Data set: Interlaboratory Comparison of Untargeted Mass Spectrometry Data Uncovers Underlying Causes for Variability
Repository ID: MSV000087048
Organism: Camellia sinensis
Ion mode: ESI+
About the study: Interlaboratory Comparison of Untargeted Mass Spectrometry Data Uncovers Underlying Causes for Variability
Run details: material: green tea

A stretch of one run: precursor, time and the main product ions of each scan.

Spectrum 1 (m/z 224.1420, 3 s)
79.054 5
91.056 3
93.070 31
97.969 9
101.950 5
113.964 2
119.042 3
119.050 3
121.066 25
137.965 2
141.959 5
153.911 3
165.055 100
165.913 3
166.057 11
167.912 8
182.962 4
185.903 2

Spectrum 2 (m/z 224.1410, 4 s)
60.082 3
79.054 7
93.070 30
94.074 3
97.969 11
101.951 3
119.050 4
121.065 33
122.069 3
137.964 3
138.969 3
141.960 5
153.912 4
165.055 100
166.059 9
167.913 10
168.946 4
182.966 4

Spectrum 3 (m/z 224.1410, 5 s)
58.064 4
60.080 5
79.054 5
91.054 3
93.071 35
97.970 13
101.951 3
119.049 5
121.066 35
122.068 4
137.966 4
153.908 5
165.055 100
165.914 6
166.060 12
167.914 10
169.909 4
185.902 3

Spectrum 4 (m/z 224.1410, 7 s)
60.081 3
79.054 9
93.070 32
94.074 3
97.969 7
101.950 4
119.051 5
121.065 35
138.969 3
141.935 3
141.959 4
153.913 7
165.056 100
165.911 3
166.058 11
167.913 11
168.948 3
182.964 3

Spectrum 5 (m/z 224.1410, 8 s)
58.064 4
79.055 8
93.071 29
94.073 3
97.969 9
101.952 3
119.050 6
121.066 26
137.966 4
138.970 3
141.960 3
149.902 2
153.912 3
165.056 100
165.914 4
166.056 9
167.914 10
168.949 4

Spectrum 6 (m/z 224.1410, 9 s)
60.081 3
79.054 7
93.070 34
94.073 3
97.969 7
101.949 8
119.051 4
121.065 31
137.966 3
138.969 2
141.959 5
153.911 4
165.056 100
165.913 5
166.057 9
167.912 9
168.948 3
182.963 3

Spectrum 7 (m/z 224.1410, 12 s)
58.065 5
60.082 3
79.055 9
93.071 34
94.072 3
97.969 10
101.950 3
119.050 4
121.065 29
137.965 4
141.957 5
153.912 5
165.055 100
165.914 3
166.059 9
167.912 10
168.947 4
169.906 3

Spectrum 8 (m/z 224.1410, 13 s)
58.064 4
79.054 10
91.054 3
93.070 33
97.969 9
101.949 7
113.965 3
119.049 7
121.066 33
122.069 4
137.963 4
141.960 7
153.911 3
165.055 100
166.058 7
167.913 5
168.948 3
182.962 4

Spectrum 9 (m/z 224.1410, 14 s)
58.066 3
79.054 8
93.070 31
97.966 5
101.949 3
119.050 4
121.066 24
122.067 4
137.964 4
141.929 3
141.959 5
153.914 2
165.055 100
165.910 5
166.058 9
167.913 8
182.965 2
185.901 4

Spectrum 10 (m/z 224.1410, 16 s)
58.065 3
79.054 10
93.070 34
97.969 11
101.952 5
119.051 6
121.065 34
137.968 3
141.934 4
141.960 4
153.913 3
165.055 100
165.911 6
166.057 9
167.913 9
169.905 5
182.962 3
185.902 3

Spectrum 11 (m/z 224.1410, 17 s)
79.054 8
93.070 38
94.073 3
97.969 11
101.951 4
119.048 6
121.066 29
122.069 3
141.958 4
149.904 3
153.915 3
165.055 100
165.911 4
166.059 14
167.911 12
182.963 5
185.901 3
190.931 3

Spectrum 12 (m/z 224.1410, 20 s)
58.064 4
79.055 9
93.070 23
94.073 4
97.969 12
101.951 4
119.049 6
121.065 32
122.069 4
138.971 4
141.935 3
141.959 7
165.055 100
165.913 5
166.058 13
167.911 8
168.947 4
190.933 3

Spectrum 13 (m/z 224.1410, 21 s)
60.081 3
79.055 6
93.071 32
97.969 10
101.950 4
113.965 3
119.050 3
121.066 31
141.937 3
141.957 3
165.055 100
165.914 5
166.058 13
167.913 10
168.948 3
169.907 3
182.961 3
185.904 3

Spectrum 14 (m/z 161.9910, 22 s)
82.014 100
83.016 20
84.012 11
100.024 3
124.958 5
140.010 2
143.971 3

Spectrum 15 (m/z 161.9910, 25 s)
69.034 11
82.014 100
83.016 19
84.010 12
84.045 13
84.083 6
86.036 10
96.087 4
97.030 11
97.055 10
99.071 5
100.023 8
102.014 7
119.046 9
121.956 6
124.952 4
144.068 8
149.070 4

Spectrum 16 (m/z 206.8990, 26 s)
58.066 3
88.074 3
94.930 5
97.031 2
100.076 5
122.061 2
122.926 13
124.073 2
124.922 4
127.040 2
130.087 2
169.014 2
172.099 15
190.108 100
191.102 3
191.113 12
192.925 2
203.041 3

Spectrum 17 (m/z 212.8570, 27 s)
94.930 27
96.927 10
111.054 11
111.062 11
112.040 10
126.056 12
126.997 11
138.086 16
143.062 13
152.120 45
152.133 10
153.124 16
170.130 100
170.988 15
171.129 12
173.003 12
176.034 21
192.054 26

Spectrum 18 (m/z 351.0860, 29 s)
97.029 6
110.062 6
127.039 9
128.071 13
130.087 14
174.077 40
194.082 10
208.060 50
219.114 6
226.071 9
238.071 26
256.082 24
269.114 100
270.117 9
299.126 18
317.135 65
318.140 7
335.145 26

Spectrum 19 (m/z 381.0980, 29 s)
201.017 87
219.028 100

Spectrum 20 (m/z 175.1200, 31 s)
84.045 31
129.103 22
130.051 16
130.087 4
158.082 100
158.119 5
159.085 9

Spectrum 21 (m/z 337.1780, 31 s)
111.045 7
114.092 11
158.082 67
175.109 11
194.082 10
208.061 55
221.129 7
226.072 7
238.072 26
253.119 89
254.123 13
255.132 7
256.082 26
265.119 10
283.129 15
301.140 100
302.144 17
319.150 19

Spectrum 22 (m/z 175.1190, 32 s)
84.045 33
112.076 2
129.103 24
130.051 16
130.086 4
130.106 2
158.082 100
158.118 3
159.085 9

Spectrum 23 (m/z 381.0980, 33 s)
153.022 19
201.016 100
219.026 91

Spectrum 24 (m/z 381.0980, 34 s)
201.017 83
203.013 18
219.026 100
226.986 16

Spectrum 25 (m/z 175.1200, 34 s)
84.045 33
107.001 3
112.077 3
129.103 23
130.051 16
130.087 3
130.107 2
158.082 100
159.085 9

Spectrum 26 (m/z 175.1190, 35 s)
84.045 34
85.048 2
107.001 3
112.076 4
116.006 3
129.103 22
130.051 16
130.088 4
158.082 100
159.086 9

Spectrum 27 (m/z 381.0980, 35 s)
150.951 28
191.955 13
201.014 74
203.015 14
204.962 11
218.965 13
219.025 100
226.981 27
246.993 13
247.047 13
247.986 10
252.830 45
270.977 31
285.003 10
288.984 19
298.832 11
302.963 24
306.998 15

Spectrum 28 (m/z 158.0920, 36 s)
69.034 7
72.046 17
84.045 16
85.029 54
86.004 11
97.995 41
98.994 5
102.055 6
107.001 73
107.999 9
111.092 17
112.076 18
116.006 61
117.005 5
130.051 29
130.087 100
140.072 5
144.988 6

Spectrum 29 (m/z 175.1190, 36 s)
84.045 33
97.994 5
107.000 8
112.077 4
116.006 7
129.103 21
130.051 18
130.086 5
130.106 2
134.956 2
158.082 100
159.085 11

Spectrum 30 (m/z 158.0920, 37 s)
72.045 21
76.998 17
79.022 12
84.044 20
85.029 42
86.004 25
97.969 9
97.995 62
102.056 11
107.001 91
107.999 16
111.093 23
112.076 16
114.988 15
116.007 100
130.052 19
130.088 83
144.990 14

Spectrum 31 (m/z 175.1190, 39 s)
79.023 2
84.046 24
86.004 2
97.995 5
102.057 2
107.001 13
107.998 3
112.076 4
116.006 9
129.103 23
130.051 19
130.085 3
134.956 5
137.003 3
158.082 100
159.085 10

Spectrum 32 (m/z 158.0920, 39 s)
67.993 15
72.045 9
76.999 21
79.022 12
84.046 14
85.028 28
86.004 23
97.969 18
97.995 45
98.991 12
107.000 100
108.995 13
111.093 13
116.006 96
117.004 10
130.051 9
130.086 38
144.992 12

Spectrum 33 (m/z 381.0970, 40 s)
133.950 16
150.949 53
191.955 100
201.963 22
221.967 16
224.973 22
226.982 89
228.086 20
247.035 21
252.831 40
259.052 16
270.973 91
272.067 27
288.982 60
298.832 19
302.959 16
306.988 43
307.004 37

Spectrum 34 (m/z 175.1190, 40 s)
76.999 3
79.021 2
84.045 33
85.050 3
86.004 2
97.995 7
107.001 17
111.091 3
112.077 3
116.006 15
129.103 23
130.051 16
130.088 4
130.108 3
134.957 8
137.004 3
158.082 100
159.085 10

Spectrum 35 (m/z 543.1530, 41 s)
127.040 5
266.987 5
276.995 14
287.190 5
303.966 5
304.017 6
332.975 6
364.025 6
381.078 100
382.087 9
383.070 5
388.945 6
435.047 6
449.029 5
450.025 6
465.004 12
500.083 5
500.748 5

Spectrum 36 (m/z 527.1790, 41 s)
216.979 4
259.025 4
271.989 4
275.992 4
276.993 9
277.009 6
278.013 4
280.034 4
307.005 5
308.992 4
337.012 3
338.031 5
353.057 8
365.105 100
366.106 11
367.084 4
367.116 4
397.036 4

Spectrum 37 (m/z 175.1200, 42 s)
84.045 28
97.995 7
107.001 15
112.074 2
116.006 20
129.103 26
130.051 12
130.088 5
134.957 7
137.004 4
158.082 100
158.960 2
159.085 7

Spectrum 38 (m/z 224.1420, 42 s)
58.066 4
60.081 3
79.054 9
91.054 3
93.071 36
94.074 4
119.049 2
121.066 31
122.070 3
146.997 2
148.957 3
150.951 2
165.055 100
166.059 11
184.049 2

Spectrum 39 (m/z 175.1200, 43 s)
84.045 32
129.103 22
130.051 16
130.087 4
158.082 100
158.119 5
159.086 9

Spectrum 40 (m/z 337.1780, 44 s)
111.045 7
114.092 13
158.082 69
175.108 12
194.082 9
208.061 57
221.129 7
226.071 8
238.072 26
253.119 91
254.122 14
255.133 7
256.082 26
265.119 10
283.129 15
301.140 100
302.143 16
319.151 18

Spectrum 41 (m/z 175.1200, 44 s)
84.045 32
129.103 24
130.051 16
130.088 4
158.082 100
159.085 10

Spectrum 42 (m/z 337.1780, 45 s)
111.045 7
114.092 10
158.082 62
175.109 10
194.082 9
208.061 55
221.128 8
226.070 6
238.071 27
253.118 88
254.122 12
255.133 6
256.082 23
265.118 9
283.129 14
301.140 100
302.143 17
319.150 17

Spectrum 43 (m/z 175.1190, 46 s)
84.045 34
107.001 3
116.007 4
129.103 25
130.051 16
130.087 4
158.082 100
159.086 9

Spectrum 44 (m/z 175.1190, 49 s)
84.045 31
85.029 2
86.004 2
97.996 4
102.055 3
107.000 6
111.093 2
116.006 4
129.103 22
130.051 16
130.087 4
131.053 2
134.954 2
158.082 100
159.086 9

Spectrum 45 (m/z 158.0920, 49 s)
72.044 30
85.029 86
86.005 22
87.045 16
96.962 25
97.969 47
97.994 64
107.001 100
107.998 16
108.997 22
111.093 25
112.078 18
114.057 16
116.006 95
117.005 15
127.088 16
130.054 31
130.087 76

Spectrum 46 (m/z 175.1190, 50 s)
84.045 28
85.030 4
96.961 3
97.995 4
107.000 11
112.076 2
116.006 8
117.936 2
129.103 29
130.050 15
130.087 6
131.054 3
134.957 8
149.024 2
158.082 100
159.086 7

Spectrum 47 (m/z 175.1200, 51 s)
84.045 34
86.004 2
97.995 5
107.001 9
111.092 3
112.077 2
116.006 13
117.935 4
129.103 22
130.050 17
130.087 10
134.957 6
149.023 2
158.083 100
159.086 11

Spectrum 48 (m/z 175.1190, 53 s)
84.045 29
96.962 4
97.994 4
107.001 10
107.998 3
116.007 11
117.936 3
129.103 27
130.052 12
130.087 6
134.957 6
147.044 6
158.082 100
159.084 9

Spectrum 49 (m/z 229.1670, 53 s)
112.076 21
126.972 13
132.940 9
142.087 63
146.973 10
150.952 100
152.955 10
158.081 36
169.906 70
170.081 22
171.945 9
172.951 9
180.941 11
186.075 8
186.091 12
189.942 12
191.937 17
210.954 12

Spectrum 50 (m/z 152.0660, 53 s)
70.941 3
70.958 3
72.938 52
79.020 2
110.034 10
111.969 6
111.984 5
113.965 100
114.965 4
135.030 36
136.014 4
136.031 2
136.074 3
137.024 3

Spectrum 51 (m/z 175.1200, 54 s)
84.045 32
85.028 3
96.962 8
97.997 4
107.001 11
112.078 2
116.006 10
117.006 2
117.936 4
129.103 18
130.051 15
130.087 8
130.106 3
131.051 3
134.957 7
147.042 4
158.082 100
159.085 6

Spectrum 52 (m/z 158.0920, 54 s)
72.046 14
76.999 18
84.045 13
85.029 36
86.004 23
96.963 29
97.969 35
97.993 55
101.061 45
107.000 100
107.997 16
111.093 17
112.075 12
116.006 70
116.976 11
117.936 23
130.053 11
130.086 49

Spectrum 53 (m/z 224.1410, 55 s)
58.066 4
79.054 6
93.070 31
97.970 9
101.951 3
121.066 18
122.069 4
133.950 5
134.956 3
136.063 3
153.022 3
153.914 6
165.056 100
165.909 4
166.060 10
168.952 3
180.026 6
186.021 3

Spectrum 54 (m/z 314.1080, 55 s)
97.029 33
136.063 100
137.065 9
143.017 5
161.028 3
164.058 6
178.074 5
248.079 3
250.094 2
296.082 9

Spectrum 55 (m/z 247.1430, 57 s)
114.057 5
128.072 4
136.064 3
142.050 37
156.066 43
157.070 4
158.082 100
159.083 9
165.913 4
167.957 3
168.918 10
170.045 11
170.917 4
172.099 4
199.901 3
201.124 10
202.071 8
230.917 3

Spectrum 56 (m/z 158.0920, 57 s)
59.049 7
72.045 4
85.029 7
86.004 5
86.060 6
96.962 12
97.968 12
97.995 14
101.060 100
102.063 6
107.000 35
116.007 23
117.935 7
118.088 7
128.082 5
130.066 25
130.087 13
131.072 4

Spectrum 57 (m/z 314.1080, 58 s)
97.029 41
98.033 3
136.063 100
137.064 8
143.016 5
153.019 8
161.027 4
164.056 5
178.072 4
179.038 5
248.077 4
250.093 3
296.081 9

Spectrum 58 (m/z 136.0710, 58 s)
79.021 5
80.945 13
80.975 9
81.071 7
86.006 19
96.961 22
97.993 21
98.961 100
98.985 42
99.984 7
105.035 6
107.001 19
109.070 8
116.005 27
119.035 19
121.029 7
121.974 5
122.035 15

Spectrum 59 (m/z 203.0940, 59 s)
84.045 4
84.960 16
93.013 4
116.969 3
130.065 16
131.062 4
144.867 3
147.044 4
157.077 100
157.099 5
158.060 5
158.081 17
158.116 8
159.083 4
161.001 20
162.976 5
174.973 5
185.070 5

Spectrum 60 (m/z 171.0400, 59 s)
71.929 9
72.937 10
84.045 29
89.941 84
96.962 100
107.015 17
109.029 27
112.956 87
113.962 16
125.023 23
127.040 37
128.952 58
129.102 22
129.954 12
130.052 10
130.967 75
153.019 67
158.082 75

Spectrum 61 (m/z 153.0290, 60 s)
72.938 46
79.018 6
107.011 3
111.969 5
113.964 100
114.966 2
115.967 3
125.025 20
135.031 2
143.037 2

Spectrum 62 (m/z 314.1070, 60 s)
97.028 36
136.063 100
137.066 9
143.017 6
150.952 11
153.019 19
164.060 5
165.019 21
205.014 6
205.055 5
233.049 9
236.987 5
249.041 13
250.091 5
267.053 7
277.036 11
295.036 7
296.078 8

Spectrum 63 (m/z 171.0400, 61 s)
72.937 7
81.034 9
84.045 19
89.941 61
96.962 72
107.013 29
109.029 63
112.956 68
113.961 11
125.024 29
127.040 53
128.952 38
129.103 17
130.968 62
135.009 8
153.019 100
154.023 8
158.082 58

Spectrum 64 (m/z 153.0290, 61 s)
70.941 2
70.957 5
72.937 60
79.018 17
97.028 4
106.999 3
107.014 8
111.968 3
111.987 3
113.964 100
114.966 6
115.964 3
125.024 48
135.032 2
137.026 2

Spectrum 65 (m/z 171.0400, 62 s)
71.929 8
72.937 8
81.034 15
84.044 10
89.941 51
96.962 68
107.014 27
109.030 58
112.957 60
113.962 8
125.024 29
127.040 57
128.951 39
130.051 8
130.967 58
153.019 100
154.022 10
158.082 39

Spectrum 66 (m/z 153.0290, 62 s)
72.938 56
79.020 9
107.013 6
111.969 4
111.986 2
113.964 100
114.966 4
125.024 38
137.022 3
143.033 2

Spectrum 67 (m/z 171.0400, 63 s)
71.930 11
81.034 16
84.045 15
89.940 64
96.962 73
97.964 10
107.013 28
109.029 48
112.956 67
125.024 26
127.040 41
128.952 47
129.102 8
130.967 75
135.009 8
153.019 100
154.022 8
158.082 48

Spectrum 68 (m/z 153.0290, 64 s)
70.941 2
70.956 3
72.938 53
79.019 9
97.031 3
107.013 4
111.969 5
113.964 100
114.948 4
114.966 5
115.965 4
125.024 32
126.027 3

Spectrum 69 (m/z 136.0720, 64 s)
57.937 9
80.946 8
80.974 9
81.033 8
86.003 22
94.039 16
96.963 48
97.993 12
98.953 15
98.962 86
98.985 51
107.001 36
107.049 10
108.084 9
116.006 22
119.036 100
119.050 16
122.040 12

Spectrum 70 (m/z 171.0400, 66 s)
71.929 5
72.937 5
81.034 16
84.045 11
89.941 30
96.961 38
107.014 30
109.029 50
112.956 35
113.962 8
125.024 30
127.039 57
128.952 23
130.967 36
135.009 9
153.019 100
154.022 6
158.083 23

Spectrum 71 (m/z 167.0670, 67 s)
81.034 11
84.961 6
94.968 6
96.962 100
107.013 21
109.029 55
111.984 7
113.965 7
124.051 18
124.958 7
125.023 28
126.958 10
127.040 44
128.952 86
129.953 5
135.008 5
150.954 4
153.019 92

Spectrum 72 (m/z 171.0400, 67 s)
71.931 9
81.034 11
84.045 14
89.940 86
96.962 97
97.964 12
107.013 24
109.030 57
112.957 85
125.024 28
127.039 44
128.951 46
129.952 9
130.049 8
130.967 87
153.019 100
158.082 39
171.043 10

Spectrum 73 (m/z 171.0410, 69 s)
71.929 14
72.938 10
81.033 10
84.042 12
89.940 95
96.961 78
107.014 18
109.030 27
112.957 100
113.957 11
125.024 17
127.040 19
128.951 63
129.104 10
130.086 15
130.967 93
153.019 71
158.082 52

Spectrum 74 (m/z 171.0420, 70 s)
84.045 19
85.030 15
87.944 9
89.941 81
96.961 90
97.963 10
107.015 11
109.028 24
112.957 100
113.961 10
125.025 9
127.040 18
128.952 56
130.049 14
130.088 46
130.968 85
153.020 50
158.083 68
